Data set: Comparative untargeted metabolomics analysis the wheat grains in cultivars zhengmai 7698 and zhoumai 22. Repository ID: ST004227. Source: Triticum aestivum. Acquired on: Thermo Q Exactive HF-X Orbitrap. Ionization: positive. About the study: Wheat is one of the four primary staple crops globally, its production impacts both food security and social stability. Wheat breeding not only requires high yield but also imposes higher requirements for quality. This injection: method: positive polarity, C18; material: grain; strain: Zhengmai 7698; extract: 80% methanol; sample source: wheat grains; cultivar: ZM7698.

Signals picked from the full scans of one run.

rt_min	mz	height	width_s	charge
8.26	356.9093	3.7e6	111	-
8.29	625.3194	8.2e6	6	1
8.31	394.3292	5.2e6	5	1
8.31	367.2608	4.0e6	4	1
8.32	341.2065	1.6e7	6	1
8.32	263.2370	1.4e7	5	1
8.32	297.2425	5.9e6	8	1
8.32	479.1971	4.8e6	5	-
8.33	337.2050	2.3e7	4	1
8.33	279.2319	1.4e7	8	1
8.33	369.2312	9.4e6	5	1
8.33	299.2581	7.1e6	5	1
8.33	411.2094	7.0e6	5	1
8.33	655.4909	6.2e6	17	1
8.33	405.1923	5.1e6	4	-
8.33	245.2265	4.5e6	5	-
8.33	243.1105	4.1e6	127	-
8.33	367.2155	3.4e6	5	-
8.34	537.3034	2.3e7	4	1
8.34	437.3028	6.5e6	5	1
8.34	308.2948	5.4e6	19	1
8.34	309.3265	3.4e6	4	-
8.36	452.3624	1.2e7	20	1
8.38	355.1525	1.5e7	5	1
8.38	220.9346	1.1e7	123	-
8.39	288.9219	1.5e7	122	-
8.40	479.3134	4.2e6	19	1
8.41	789.3878	1.1e7	9	1
8.41	314.2090	6.3e6	8	1
8.41	366.2614	5.7e6	4	-
8.43	540.3060	2.4e7	5	1
8.44	518.3241	1.7e7	5	1
8.44	293.2087	1.3e7	5	1
8.45	135.0327	9.7e6	149	-
8.45	467.3134	6.5e6	9	1
8.45	357.1469	4.3e6	8	1
8.46	223.0637	1.1e7	5	-
8.46	297.0825	9.1e6	5	-
8.46	313.0773	7.4e6	5	-
8.46	297.0460	6.2e6	5	-
8.46	445.1199	6.1e6	5	1
8.46	463.1306	3.8e6	4	1
8.46	542.2489	3.4e6	5	1
8.47	498.2590	2.0e7	5	1
8.47	476.2771	1.5e7	5	1
8.47	371.1012	1.4e7	8	1
8.47	627.3349	7.4e6	5	1
8.47	520.2410	5.8e6	5	1
8.47	338.2664	3.5e6	5	-
8.48	380.3498	6.1e6	4	1
8.48	165.0912	5.6e6	35	-
8.48	431.3883	5.3e6	32	-
8.49	465.2978	5.3e6	5	1
8.50	443.3155	4.7e6	5	1
8.50	463.2820	4.4e6	12	1
8.50	637.1084	4.2e6	4	1
8.50	331.2243	3.9e6	15	-
8.50	365.1935	3.8e6	5	-
8.51	359.1719	1.8e7	4	2
8.51	395.2556	7.2e6	4	1
8.51	263.2369	6.6e6	5	1
8.51	675.5166	6.3e6	23	1
8.51	439.3185	5.6e6	6	1
8.51	373.2734	4.9e6	4	-
8.51	763.3418	4.9e6	5	1
8.52	336.1845	9.4e6	11	1
8.52	295.2244	8.4e6	5	1
8.52	337.2736	7.2e6	5	1
8.52	353.2682	6.6e6	5	1
8.52	502.2903	6.6e6	6	1
8.52	217.1952	6.3e6	11	1
8.52	769.3589	6.1e6	4	1
8.52	493.4227	5.8e6	35	-
8.52	480.3078	4.9e6	5	1
8.52	355.2840	4.7e6	5	-
8.52	451.3185	4.3e6	22	-
8.53	235.2057	1.5e7	11	1
8.53	312.3623	4.4e6	5	1
8.54	303.1842	9.8e6	4	1
8.54	323.2557	8.2e6	12	1
8.54	345.2389	3.5e6	11	-
8.54	441.2978	3.3e6	49	-
8.55	374.3627	7.7e6	5	1
8.55	465.2819	5.6e6	5	1
8.57	333.2399	1.3e7	6	1
8.57	585.3759	5.7e6	4	1
8.60	317.2086	8.4e6	5	1
8.61	399.1787	1.2e7	5	1
8.61	334.2714	3.6e6	8	-
8.62	395.0623	1.9e7	5	1
8.62	284.3311	1.1e7	4	1
8.62	761.4920	1.1e7	25	-
8.62	355.0697	8.0e6	6	1
8.62	675.4226	7.7e6	16	-
8.62	387.0960	5.3e6	5	1
8.62	111.0208	4.5e6	207	-
8.63	395.3672	1.2e7	28	1
8.63	294.2420	5.7e6	8	-
8.63	846.5216	4.3e6	28	-
8.63	513.2822	3.5e6	4	1
8.64	431.2172	3.4e6	5	-
8.65	468.3082	2.5e7	5	1
8.65	352.2455	7.0e6	4	-
8.65	322.2737	5.3e6	5	-
8.65	597.4871	4.9e6	31	1
8.65	595.3816	4.1e6	6	1
8.65	277.2159	3.5e6	6	-
8.66	756.5534	2.5e7	41	1
8.66	465.3339	2.5e7	19	1
8.66	316.2246	1.7e7	7	1
8.66	278.6391	1.6e7	5	2
8.66	850.5538	7.7e6	27	-
8.66	424.4874	4.2e6	5	1
8.66	463.3021	3.7e6	5	-
8.66	676.4257	3.6e6	16	-
8.67	608.2934	1.6e7	5	1
8.67	481.2323	1.4e7	5	1
8.67	104.1073	5.4e6	6	-
8.67	507.3287	4.8e6	6	-
8.67	553.2980	4.7e6	5	-
8.67	551.3547	3.9e6	6	-
8.67	624.2584	3.5e6	5	-
8.67	497.3601	3.3e6	20	1
8.68	507.2718	9.6e6	5	1
8.68	791.5271	7.8e6	65	1
8.68	602.2764	7.5e6	5	1
8.68	419.2765	4.4e6	6	-
8.69	760.4886	2.3e7	25	-
8.69	696.4156	1.1e7	5	1
8.69	785.3238	8.9e6	5	1
8.69	723.3533	8.5e6	5	1
8.69	717.3432	6.8e6	5	1
8.69	698.3636	5.0e6	4	2
8.69	373.2347	4.3e6	6	-
8.69	750.9599	4.2e6	4	2
8.69	570.3203	3.9e6	5	1
8.69	477.2975	3.4e6	4	-
8.69	551.2357	3.4e6	6	-
8.70	769.3587	1.9e7	5	1
8.70	355.2840	1.8e7	5	1
8.70	763.3417	1.7e7	5	1
8.70	245.2264	1.1e7	5	1
8.70	335.2559	8.1e6	13	1
8.70	301.2137	8.0e6	4	1
8.70	529.2538	6.6e6	5	-
8.70	185.1149	5.5e6	147	-
8.70	807.3050	4.3e6	5	1
8.70	762.4982	3.7e6	32	-
8.70	351.1831	3.5e6	5	2
8.71	455.4569	5.6e6	4	1
8.72	477.4388	2.0e7	4	1
8.72	344.2107	1.8e7	4	1
8.72	312.1845	1.6e7	4	1
8.72	229.2296	4.1e6	4	-
8.72	765.3869	3.8e6	11	1
8.72	439.2541	3.6e6	3	-
8.73	395.0623	2.1e7	5	1
8.73	293.2086	1.9e7	5	1
8.73	417.2722	1.6e7	5	1
8.73	459.3465	4.5e6	6	-
8.73	315.1907	4.4e6	4	-
8.73	437.3025	3.8e6	8	-
8.73	395.2903	3.6e6	3	-
8.74	481.3288	1.4e7	9	1
8.74	163.0131	9.4e6	147	-
8.74	304.2626	5.6e6	25	-
8.75	443.2048	1.5e7	5	1
8.75	782.4728	8.6e6	25	1
8.75	425.3411	4.2e6	18	1
8.75	528.3061	3.7e6	6	-
8.75	786.5037	3.4e6	35	-
8.76	544.2643	5.4e6	6	1
8.76	451.3183	4.3e6	13	-
8.76	258.6235	3.9e6	5	-
8.76	455.2165	3.8e6	5	-
8.77	522.2568	2.0e7	5	1
8.77	325.2348	1.9e7	5	-
8.77	590.2439	3.8e6	5	-
8.77	522.2817	3.5e6	5	-
8.78	323.2556	8.6e6	5	1
8.79	938.5885	2.5e7	23	1
8.79	876.5600	6.7e6	23	1
8.79	295.2244	4.2e6	5	-
8.79	632.4938	3.8e6	27	-
8.80	411.2865	6.8e6	7	1
8.81	309.2398	1.6e7	5	1
8.81	343.2219	6.9e6	5	-
8.81	319.2242	3.8e6	6	-
8.82	875.5567	2.2e7	39	-
8.82	487.2308	1.7e7	6	1
8.82	385.2922	8.9e6	10	1
8.82	631.4907	8.7e6	30	-
8.82	352.2453	4.5e6	4	-
8.82	851.5578	3.5e6	27	-
8.82	194.1151	3.4e6	4	-
8.83	368.2769	1.4e7	4	1
8.83	499.3248	5.2e6	5	-
8.83	555.2929	4.5e6	4	1
8.84	677.3712	1.6e7	5	1
8.84	278.1456	1.2e7	5	2
8.84	607.3063	5.7e6	5	1
8.84	601.2891	5.2e6	5	-
8.84	337.2347	5.1e6	6	-
8.84	591.4981	4.4e6	22	1
8.85	411.7693	2.1e7	39	2
8.85	316.2037	5.5e6	8	-
8.85	481.3648	5.0e6	8	-
8.86	809.5757	9.7e6	39	1
8.86	868.5340	6.6e6	29	-
8.86	393.2972	6.1e6	56	-
8.86	587.5486	3.3e6	44	-
8.87	362.2000	1.8e7	7	1
8.87	531.2568	1.2e7	5	1
8.87	463.3181	1.2e7	15	1
8.87	513.3191	1.0e7	4	1
8.87	243.2108	9.2e6	9	1
8.87	467.3500	7.6e6	9	1
8.87	424.8967	4.2e6	104	-
8.88	441.3361	7.1e6	7	-
8.88	942.5407	5.5e6	35	-
8.88	413.3024	3.4e6	6	-
8.89	429.3186	1.1e7	12	1
8.89	553.2975	1.1e7	5	1
8.89	504.3057	4.7e6	5	-
8.89	368.2171	4.5e6	8	-
8.90	613.4069	1.7e7	8	1
8.90	473.3444	8.7e6	13	1
8.91	348.2871	2.0e7	5	1
8.91	575.2827	9.7e6	7	1
8.91	430.9137	6.8e6	63	-
8.92	794.6105	2.0e7	30	1
8.92	553.2559	1.3e7	4	1
8.92	483.3447	4.4e6	9	-
8.92	936.5232	3.6e6	32	-
8.93	288.2296	2.1e7	8	1
8.93	461.3021	8.7e6	6	1
8.93	538.3897	3.3e6	6	-
8.94	387.2051	2.2e7	5	1
8.94	285.2422	2.0e7	5	1
8.94	344.2170	1.4e7	5	1
8.94	393.2220	7.5e6	3	-
8.94	303.2525	7.5e6	5	-
8.94	370.2262	6.2e6	4	-
8.94	292.2034	3.4e6	10	-
8.95	507.4882	2.4e7	4	1
8.95	494.3237	1.9e7	6	1
8.95	198.1853	7.6e6	9	-
8.95	184.1696	7.2e6	9	-
8.95	578.4754	6.0e6	4	1
8.95	170.1539	5.7e6	9	-
8.95	406.1873	5.6e6	5	-
8.95	212.2010	5.5e6	5	-
8.95	255.2450	5.1e6	9	-
8.95	266.2476	4.9e6	9	-
8.95	354.2490	4.8e6	6	-
8.95	156.1383	4.6e6	9	-
8.95	273.2215	4.3e6	3	-
8.95	128.1070	4.2e6	9	-
8.95	142.1226	3.9e6	6	-
8.95	324.2212	3.8e6	5	-
8.95	672.2791	3.5e6	6	-
8.96	516.3059	2.1e7	8	1
8.96	353.2683	1.0e7	5	1
8.96	104.1073	6.8e6	6	-
8.96	385.2435	5.4e6	5	2
8.96	641.2666	4.8e6	5	-
8.96	558.2958	4.7e6	5	-
8.96	149.1324	4.1e6	12	-
8.96	406.2668	4.0e6	4	-
8.96	746.2829	3.7e6	8	-
8.97	483.2480	2.4e7	6	1
8.97	604.2916	1.3e7	5	1
8.97	658.2309	1.0e7	6	1
8.97	678.2969	6.6e6	6	1
8.97	584.2264	5.6e6	6	-
8.97	135.1168	4.6e6	10	-
8.97	1041.5888	4.2e6	3	1
8.98	258.6234	1.5e7	4	2
8.98	590.2440	1.3e7	5	1
8.98	1301.9012	8.8e6	6	1
8.98	460.2817	8.5e6	5	1
8.98	487.2126	5.3e6	4	-
8.98	619.3098	5.2e6	5	-
8.98	673.4357	4.4e6	4	2
8.98	518.2901	4.1e6	3	-
8.98	955.5771	4.1e6	2	-
8.98	999.5402	3.9e6	3	-
8.98	977.5596	3.5e6	2	-
8.98	1019.6076	3.5e6	3	1
8.99	516.2389	1.2e7	5	-
8.99	473.1971	8.4e6	5	-
8.99	619.2846	7.6e6	6	1
8.99	663.3357	4.5e6	5	-
8.99	618.2269	4.5e6	14	-
8.99	1281.8355	4.3e6	4	1
8.99	439.2220	4.2e6	6	-
8.99	392.3132	3.9e6	9	-
8.99	741.5232	3.5e6	27	-
9.00	374.3027	1.7e7	5	1
9.00	537.8123	5.2e6	4	-
9.00	516.7884	4.3e6	3	2
9.00	276.2015	4.1e6	9	-
9.00	546.3200	3.4e6	5	-
9.01	566.2468	6.4e6	5	-
9.01	443.3516	5.8e6	10	-
9.01	649.4489	4.1e6	6	-
9.01	884.5258	3.9e6	8	-
9.02	278.1456	2.4e7	5	2
9.02	355.2839	2.3e7	5	1
9.02	514.2902	1.7e7	4	1
9.02	522.2819	1.6e7	6	1
9.02	245.2263	1.4e7	5	1
9.02	555.2933	9.5e6	4	1
9.02	1320.8802	8.3e6	5	1
9.02	534.3631	6.8e6	5	1
9.02	561.3011	6.6e6	5	-
9.02	605.4230	6.3e6	5	1
9.02	668.9266	5.5e6	4	2
9.02	1055.6490	3.7e6	3	-
9.03	607.3062	2.1e7	5	1
9.03	492.3081	1.4e7	5	1
9.03	601.2888	1.4e7	5	1
9.03	561.3972	6.0e6	9	1
9.03	404.7656	5.7e6	4	-
9.03	623.2708	5.6e6	5	-
9.03	347.1719	4.8e6	5	-
9.03	499.3256	4.7e6	4	-
9.03	536.3100	3.9e6	3	2
9.03	536.2723	3.9e6	5	-
9.03	553.4703	3.5e6	6	-
9.04	376.3185	2.1e7	5	1
9.04	242.2478	1.7e7	4	-
9.04	264.2297	1.1e7	4	-
9.04	517.3707	7.3e6	7	1
9.04	371.1625	3.9e6	9	-
9.05	221.6378	5.0e6	6	-
9.05	319.2243	4.5e6	6	-
9.05	393.2727	4.3e6	5	-
9.05	253.2138	4.3e6	5	-
9.06	703.3871	1.5e7	5	1
9.06	467.2974	1.0e7	5	1
9.06	351.2205	4.9e6	32	-
9.07	306.2789	2.3e7	6	1
9.08	528.3058	1.1e7	5	1
9.09	339.1574	1.4e7	5	1
9.09	506.3248	8.0e6	5	-
9.09	297.2399	7.0e6	5	-
9.09	341.2660	5.8e6	6	-
9.09	400.3651	3.6e6	15	-
9.10	531.2693	2.0e7	5	1
9.10	553.2508	1.4e7	5	1
9.10	158.9640	1.0e7	13	-
9.10	747.4922	8.2e6	37	1
9.10	611.3910	7.0e6	6	1
9.10	422.3470	6.5e6	11	-
9.11	745.4770	1.5e7	20	1
9.11	603.3344	1.1e7	6	1
9.11	313.2734	8.2e6	10	1
9.11	349.2710	5.6e6	13	-
9.11	476.2743	1.8e7	5	1
9.11	805.0520	1.3e7	10	-
9.11	399.3618	1.1e7	18	-
9.11	454.2923	8.6e6	5	1
9.11	498.2563	5.1e6	5	-
9.11	822.5391	5.1e6	14	1
9.11	934.5082	4.7e6	12	1
9.11	794.5658	4.6e6	18	2
9.11	445.2324	4.0e6	5	-
9.11	498.9007	3.5e6	6	-
9.11	1008.5131	3.5e6	8	1
9.12	421.3436	2.2e7	11	-
9.12	133.0346	1.5e7	17	-
9.12	866.5208	1.1e7	13	1
9.12	940.5260	9.3e6	14	1
9.12	820.5236	9.1e6	13	1
9.12	403.3569	7.4e6	9	-
9.12	836.5404	3.6e6	9	2
9.12	256.0792	3.5e6	168	-
9.13	806.0591	1.5e7	11	1
9.13	451.3540	8.9e6	8	1
9.13	782.6359	6.1e6	16	-
9.13	362.9260	5.2e6	9	-
9.13	802.0436	5.1e6	9	2
9.13	437.2872	4.9e6	7	1
9.13	441.3358	4.8e6	5	-
9.13	782.5000	4.8e6	11	-
9.13	793.5582	4.5e6	18	-
9.13	333.2397	4.1e6	5	-
9.13	1195.8347	4.1e6	10	2
9.13	317.2062	3.9e6	4	-
9.13	500.1287	3.6e6	49	-
9.14	295.2242	9.9e6	4	-
9.17	515.3186	7.7e6	4	1
9.17	600.2797	4.5e6	8	-
9.17	766.5353	4.2e6	14	-
9.17	429.3724	3.9e6	10	-
9.18	746.2833	1.4e7	7	1
9.18	814.2711	7.1e6	9	1
9.18	221.6384	6.7e6	2	-
9.18	967.0957	6.2e6	5	2
